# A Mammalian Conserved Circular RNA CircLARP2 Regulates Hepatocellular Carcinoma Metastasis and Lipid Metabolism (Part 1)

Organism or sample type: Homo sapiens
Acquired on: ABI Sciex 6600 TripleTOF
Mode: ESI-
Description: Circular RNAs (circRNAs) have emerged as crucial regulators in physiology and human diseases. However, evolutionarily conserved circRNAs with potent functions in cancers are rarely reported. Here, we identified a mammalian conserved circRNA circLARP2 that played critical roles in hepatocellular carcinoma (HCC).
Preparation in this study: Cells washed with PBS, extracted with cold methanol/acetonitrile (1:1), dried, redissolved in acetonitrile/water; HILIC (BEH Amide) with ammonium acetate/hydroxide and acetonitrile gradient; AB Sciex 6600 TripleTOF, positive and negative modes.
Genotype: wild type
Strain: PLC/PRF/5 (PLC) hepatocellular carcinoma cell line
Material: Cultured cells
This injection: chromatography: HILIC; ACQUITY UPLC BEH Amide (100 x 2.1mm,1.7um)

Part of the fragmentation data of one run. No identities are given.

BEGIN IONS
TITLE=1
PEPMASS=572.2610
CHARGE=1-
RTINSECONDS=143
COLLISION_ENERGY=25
307.265 17
436.286 100
467.395 15
504.282 15
END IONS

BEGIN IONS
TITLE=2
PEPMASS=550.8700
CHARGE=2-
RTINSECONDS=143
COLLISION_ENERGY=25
98.631 11
114.334 12
213.669 39
270.074 9
278.916 100
335.118 9
346.903 34
414.892 23
490.337 11
491.340 26
END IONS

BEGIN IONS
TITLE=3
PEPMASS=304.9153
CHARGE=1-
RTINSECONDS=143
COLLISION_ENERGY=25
146.961 16
174.956 100
304.915 4
END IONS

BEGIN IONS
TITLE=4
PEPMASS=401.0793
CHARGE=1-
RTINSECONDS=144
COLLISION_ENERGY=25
112.985 56
185.154 16
192.843 15
265.255 16
282.090 17
313.100 25
331.109 100
351.138 13
357.092 41
389.865 17
END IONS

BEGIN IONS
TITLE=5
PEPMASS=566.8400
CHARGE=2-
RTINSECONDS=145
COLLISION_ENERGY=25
88.599 27
110.799 24
278.914 34
281.250 32
294.887 100
304.915 54
362.875 25
506.322 34
507.331 30
1036.909 26
END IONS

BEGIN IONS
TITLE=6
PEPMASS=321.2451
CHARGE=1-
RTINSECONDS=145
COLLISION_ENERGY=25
116.928 3
146.938 9
146.960 19
174.956 100
191.947 18
264.898 3
321.245 26
END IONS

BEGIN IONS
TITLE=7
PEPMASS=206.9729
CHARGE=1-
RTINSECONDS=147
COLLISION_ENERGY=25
118.992 13
162.983 100
206.973 49
END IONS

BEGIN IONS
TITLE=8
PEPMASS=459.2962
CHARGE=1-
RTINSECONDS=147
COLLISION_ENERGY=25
174.956 7
216.918 5
216.938 4
323.316 4
459.296 100
END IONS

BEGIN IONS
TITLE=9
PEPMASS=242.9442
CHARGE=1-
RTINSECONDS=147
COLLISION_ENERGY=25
146.961 27
174.956 100
END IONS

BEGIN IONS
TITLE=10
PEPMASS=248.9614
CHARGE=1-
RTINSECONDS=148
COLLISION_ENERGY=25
112.985 100
136.909 3
180.912 14
180.923 10
END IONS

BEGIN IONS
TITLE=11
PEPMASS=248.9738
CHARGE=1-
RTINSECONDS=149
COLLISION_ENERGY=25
112.985 74
136.909 2
180.912 12
180.923 6
180.973 2
248.974 100
END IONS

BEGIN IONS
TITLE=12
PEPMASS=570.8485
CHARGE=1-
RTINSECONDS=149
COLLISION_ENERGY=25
174.956 34
215.752 16
304.158 10
304.916 100
434.875 33
END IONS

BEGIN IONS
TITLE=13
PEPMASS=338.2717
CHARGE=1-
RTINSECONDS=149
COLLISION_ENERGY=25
120.852 5
146.938 6
175.993 6
191.947 8
266.777 6
301.941 8
338.271 100
END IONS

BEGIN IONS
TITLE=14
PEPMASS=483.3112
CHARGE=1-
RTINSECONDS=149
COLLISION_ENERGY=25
148.958 8
213.936 8
278.916 88
346.902 10
415.323 71
480.156 8
483.310 100
END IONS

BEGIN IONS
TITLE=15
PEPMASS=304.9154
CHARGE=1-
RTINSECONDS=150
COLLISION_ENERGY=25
146.961 17
174.956 100
304.914 3
END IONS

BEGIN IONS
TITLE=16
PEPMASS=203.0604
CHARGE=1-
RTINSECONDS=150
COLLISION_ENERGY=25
114.938 8
118.966 9
156.999 7
158.997 5
161.013 100
175.065 4
203.060 23
END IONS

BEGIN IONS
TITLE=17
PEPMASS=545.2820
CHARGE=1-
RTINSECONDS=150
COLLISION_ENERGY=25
278.917 12
383.809 4
408.874 10
443.516 4
528.094 4
545.282 100
END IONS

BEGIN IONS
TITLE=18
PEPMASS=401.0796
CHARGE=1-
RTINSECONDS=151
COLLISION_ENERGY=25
112.985 75
174.956 26
218.021 25
264.875 19
264.936 17
313.100 30
331.108 100
357.089 76
END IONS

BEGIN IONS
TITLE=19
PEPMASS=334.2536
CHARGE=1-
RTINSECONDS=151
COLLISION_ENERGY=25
112.984 43
129.975 100
174.097 28
174.956 57
217.827 40
289.240 31
END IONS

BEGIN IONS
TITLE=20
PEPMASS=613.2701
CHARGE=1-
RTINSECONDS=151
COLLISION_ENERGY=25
76.961 8
109.106 8
174.957 23
278.916 21
311.868 8
408.875 14
545.281 100
END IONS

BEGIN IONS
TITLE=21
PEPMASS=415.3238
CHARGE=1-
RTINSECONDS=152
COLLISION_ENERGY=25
179.127 6
184.063 7
187.852 6
250.919 9
278.916 75
415.323 100
END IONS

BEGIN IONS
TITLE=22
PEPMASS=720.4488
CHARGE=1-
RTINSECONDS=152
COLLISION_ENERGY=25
112.985 22
155.812 10
171.102 100
214.912 22
281.250 62
301.947 17
498.547 12
506.324 14
660.429 41
END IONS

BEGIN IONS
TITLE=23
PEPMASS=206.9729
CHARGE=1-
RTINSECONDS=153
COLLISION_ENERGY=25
118.992 14
162.983 100
206.973 49
END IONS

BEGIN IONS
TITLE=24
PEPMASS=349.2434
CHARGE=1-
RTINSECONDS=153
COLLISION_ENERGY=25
92.972 3
212.932 5
218.982 4
281.854 3
290.936 3
302.938 3
320.946 6
349.243 100
END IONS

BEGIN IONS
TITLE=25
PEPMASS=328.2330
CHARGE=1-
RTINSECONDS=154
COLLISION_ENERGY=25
90.933 12
146.922 20
174.956 44
191.947 100
241.050 15
281.855 14
285.041 15
END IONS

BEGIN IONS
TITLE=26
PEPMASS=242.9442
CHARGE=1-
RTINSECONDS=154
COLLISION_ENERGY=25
146.961 25
174.956 100
END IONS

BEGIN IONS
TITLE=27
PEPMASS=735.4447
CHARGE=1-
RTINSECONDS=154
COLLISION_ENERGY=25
112.986 8
114.038 21
137.072 7
158.028 13
174.056 18
255.115 52
519.386 10
539.425 51
620.383 11
657.465 100
END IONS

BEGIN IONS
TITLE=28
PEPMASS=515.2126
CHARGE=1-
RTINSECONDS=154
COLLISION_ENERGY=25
164.885 6
174.956 78
213.859 17
242.943 49
310.932 10
423.219 100
468.129 5
469.208 75
506.502 5
515.212 15
END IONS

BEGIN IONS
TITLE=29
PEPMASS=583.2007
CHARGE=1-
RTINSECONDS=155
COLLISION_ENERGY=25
174.956 92
214.140 25
242.944 87
310.872 14
310.932 21
334.158 13
360.299 14
423.219 61
469.208 100
515.216 56
END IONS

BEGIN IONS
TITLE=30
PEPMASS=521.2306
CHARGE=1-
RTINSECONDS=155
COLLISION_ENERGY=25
112.985 85
174.956 26
214.130 46
248.960 33
316.890 34
351.265 100
385.256 92
407.236 50
450.047 22
453.241 71
END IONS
